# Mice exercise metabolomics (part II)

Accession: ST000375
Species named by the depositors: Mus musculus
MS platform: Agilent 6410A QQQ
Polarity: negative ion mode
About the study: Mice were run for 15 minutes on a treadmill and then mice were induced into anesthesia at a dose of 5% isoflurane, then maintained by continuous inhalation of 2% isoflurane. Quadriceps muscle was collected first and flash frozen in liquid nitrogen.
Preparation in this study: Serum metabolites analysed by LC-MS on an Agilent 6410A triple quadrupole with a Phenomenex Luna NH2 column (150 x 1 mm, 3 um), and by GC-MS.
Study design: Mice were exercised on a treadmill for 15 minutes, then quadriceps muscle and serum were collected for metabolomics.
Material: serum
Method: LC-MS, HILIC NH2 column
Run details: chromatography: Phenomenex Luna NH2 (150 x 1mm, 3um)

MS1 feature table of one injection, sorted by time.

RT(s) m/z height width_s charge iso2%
1732 255.829 1.4e3 10 - -
1732 396.872 8.6e2 6 - -
1733 227.208 1.3e3 14 - -
1733 705.994 1.1e3 14 - -
1733 185.160 7.8e2 7 - -
1733 270.942 7.5e2 12 - -
1734 248.048 1.7e3 37 - -
1734 195.815 1.2e3 27 - -
1734 289.914 9.5e2 31 - -
1734 444.980 8.1e2 39 - -
1734 195.912 7.9e2 18 - -
1735 235.187 1.6e3 18 - -
1735 329.104 8.0e2 7 - -
1735 470.259 7.6e2 41 1 -
1737 227.204 1.8e3 14 - -
1737 225.085 8.5e2 16 - -
1738 327.021 1.0e3 8 - -
1740 196.907 9.6e2 12 - -
1740 744.954 9.5e2 41 - -
1741 270.938 9.2e2 9 - -
1741 330.083 8.4e2 9 - -
1743 115.083 1.4e3 10 - -
1744 327.026 1.1e3 15 - -
1744 257.925 9.2e2 7 - -
1745 136.941 1.9e3 38 - -
1745 635.363 7.4e2 15 - -
1746 250.983 9.2e2 22 - -
1746 489.281 8.4e2 33 - -
1746 268.906 8.2e2 65 - -
1746 430.975 7.4e2 12 - -
1747 272.887 1.6e3 6 - -
1748 330.922 1.9e3 313 - -
1749 177.044 1.8e3 5 - -
1749 196.907 1.1e3 17 - -
1749 195.039 9.6e2 7 - -
1749 284.273 8.7e2 45 - -
1749 330.089 8.0e2 25 - -
1749 444.976 7.8e2 12 - -
1750 171.143 2.0e3 30 - -
1750 262.072 9.0e2 26 - -
1750 394.984 8.3e2 12 - -
1751 330.981 1.1e3 6 - -
1751 316.067 8.5e2 31 - -
1751 444.243 8.3e2 10 - -
1752 297.826 1.1e3 12 - -
1752 332.917 9.9e2 10 - -
1753 289.910 8.7e2 13 - -
1753 880.026 8.1e2 14 - -
1755 263.061 1.6e3 18 - -
1755 287.915 1.6e3 23 - -
1755 211.067 7.7e2 18 - -
1756 256.243 1.2e3 10 - -
1756 180.995 9.2e2 44 - -
1756 160.845 8.3e2 66 - -
1757 195.816 1.3e3 18 - -
1757 230.991 1.1e3 43 - -
1757 744.955 8.4e2 23 - -
1757 396.867 7.9e2 37 - -
1758 248.047 1.6e3 7 - -
1758 285.050 8.7e2 8 - -
1758 211.937 8.1e2 29 - -
1759 177.045 1.5e3 9 - -
1759 313.911 8.0e2 49 - -
1759 334.148 7.5e2 17 - -
1760 255.828 1.3e3 21 - -
1761 341.035 8.5e2 35 - -
1763 227.205 1.8e3 18 - -
1763 256.240 1.3e3 24 - -
1764 235.184 1.5e3 19 - -
1764 330.978 1.2e3 21 - -
1764 297.825 9.6e2 7 - -
1765 130.998 8.7e2 53 - -
1765 234.007 7.6e2 15 - -
1765 357.002 7.5e2 16 - -
1766 121.033 1.2e3 45 - -
1766 212.933 8.8e2 24 - -
1766 219.852 8.5e2 8 - -
1766 199.809 8.1e2 46 - -
1767 227.207 1.8e3 4 - -
1767 199.175 1.4e3 76 - -
1767 257.824 1.3e3 31 - -
1767 174.962 1.1e3 10 - -
1767 280.989 1.1e3 21 - -
1767 644.962 7.9e2 103 - -
1767 594.966 7.7e2 73 - -
1767 186.980 7.4e2 10 - -
1768 209.940 1.6e3 7 - -
1768 253.021 1.1e3 17 - -
1768 174.063 9.4e2 49 - -
1768 293.179 8.7e2 32 - -
1768 335.908 7.7e2 27 - -
1769 134.898 2.1e3 61 - -
1769 345.093 1.1e3 21 - -
1769 444.978 9.5e2 49 - -
1769 307.005 8.0e2 35 - -
1771 272.888 1.5e3 54 - -
1771 487.289 8.3e2 59 - -
1771 250.044 7.9e2 25 - -
1771 162.845 7.4e2 10 - -
1773 136.895 9.4e2 32 - -
1773 494.972 8.9e2 109 - -
1773 289.915 8.1e2 20 - -
1773 134.868 7.6e2 11 - -
1773 350.860 7.6e2 11 - -
1774 225.082 8.0e2 36 - -
1775 196.907 1.2e3 10 - -
1775 195.813 1.0e3 27 - -
1775 250.042 8.9e2 8 - -
1775 160.847 8.3e2 14 - -
1775 544.968 7.5e2 31 - -
1776 275.110 1.0e3 22 - -
1776 195.038 9.0e2 12 - -
1777 265.150 1.8e3 12 - -
1777 339.035 1.7e3 12 - -
1777 257.821 1.1e3 10 - -
1778 265.154 2.0e3 12 - -
1778 250.985 1.1e3 49 - -
1778 121.030 8.4e2 7 - -
1778 219.848 8.0e2 12 - -
1778 330.089 7.5e2 24 - -
1780 332.921 9.0e2 29 - -
1780 330.085 8.0e2 39 - -
1781 171.140 1.8e3 15 - -
1781 185.158 8.0e2 20 - -
1781 116.966 7.6e2 25 - -
1782 274.884 9.1e2 22 - -
1782 211.938 8.0e2 6 - -
1783 136.941 1.7e3 13 - -
1783 214.917 1.3e3 16 - -
1784 197.811 1.6e3 69 - -
1784 196.910 1.2e3 13 - -
1785 265.153 2.0e3 55 - -
1785 251.039 8.8e2 14 - -
1785 327.026 8.7e2 19 - -
1785 280.985 7.7e2 7 - -
1785 316.066 7.5e2 26 - -
1786 248.046 1.7e3 19 - -
1786 230.989 1.1e3 22 - -
1786 257.928 1.1e3 31 - -
1786 501.269 7.4e2 33 - -
1787 339.040 1.5e3 4 - -
1787 211.067 1.0e3 42 - -
1787 341.038 8.6e2 46 - -
1788 325.026 1.7e3 10 - -
1788 235.185 1.3e3 66 - -
1788 330.982 1.3e3 15 - -
1789 263.059 1.7e3 27 - -
1789 287.916 1.6e3 39 - -
1789 155.951 1.1e3 20 - -
1789 297.828 7.5e2 8 - -
1790 177.044 1.7e3 19 - -
1790 195.817 1.4e3 40 - -
1790 255.826 1.3e3 19 - -
1791 256.239 1.6e3 30 - -
1791 115.080 1.6e3 93 - -
1791 214.919 9.9e2 55 - -
1791 297.823 9.5e2 5 - -
1791 192.072 8.4e2 32 - -
1791 130.995 8.3e2 33 - -
1791 233.047 8.3e2 12 - -
1792 171.144 1.9e3 36 - -
1792 288.072 8.5e2 13 - -
1794 327.021 1.3e3 14 - -
1794 331.106 9.1e2 13 - -
1794 129.099 8.7e2 9 - -
1795 129.095 1.1e3 9 - -
1795 330.976 1.0e3 11 - -
1796 275.111 9.3e2 32 - -
1796 199.813 8.6e2 15 - -
1796 250.046 7.7e2 20 - -
1797 263.061 1.7e3 12 - -
1797 234.007 7.9e2 41 - -
1798 327.027 9.7e2 10 - -
1799 162.842 9.3e2 41 - -
1799 337.905 8.0e2 58 - -
1799 190.018 7.8e2 16 - -
1800 256.244 1.5e3 15 - -
1800 259.929 9.8e2 27 - -
1800 314.914 9.6e2 10 - -
1800 388.138 7.7e2 8 - -
1801 394.979 9.0e2 50 - -
1802 255.826 1.2e3 61 - -
1802 174.066 7.7e2 10 - -
1802 286.110 7.5e2 10 - -
1804 331.110 7.5e2 9 - -
1805 341.034 9.5e2 6 - -
1805 271.159 9.4e2 12 - -
1805 380.977 8.9e2 13 - -
1805 297.828 8.6e2 37 - -
1805 199.808 8.4e2 25 - -
1806 121.036 1.2e3 16 - -
1806 195.040 1.0e3 55 - -
1807 174.063 9.6e2 9 - -
1807 219.851 7.9e2 6 - -
1808 332.920 8.3e2 46 - -
1810 327.022 1.1e3 17 - -
1811 330.983 9.9e2 8 - -
1811 366.892 8.2e2 44 - -
1812 325.022 2.2e3 7 - -
1812 257.824 1.2e3 80 - -
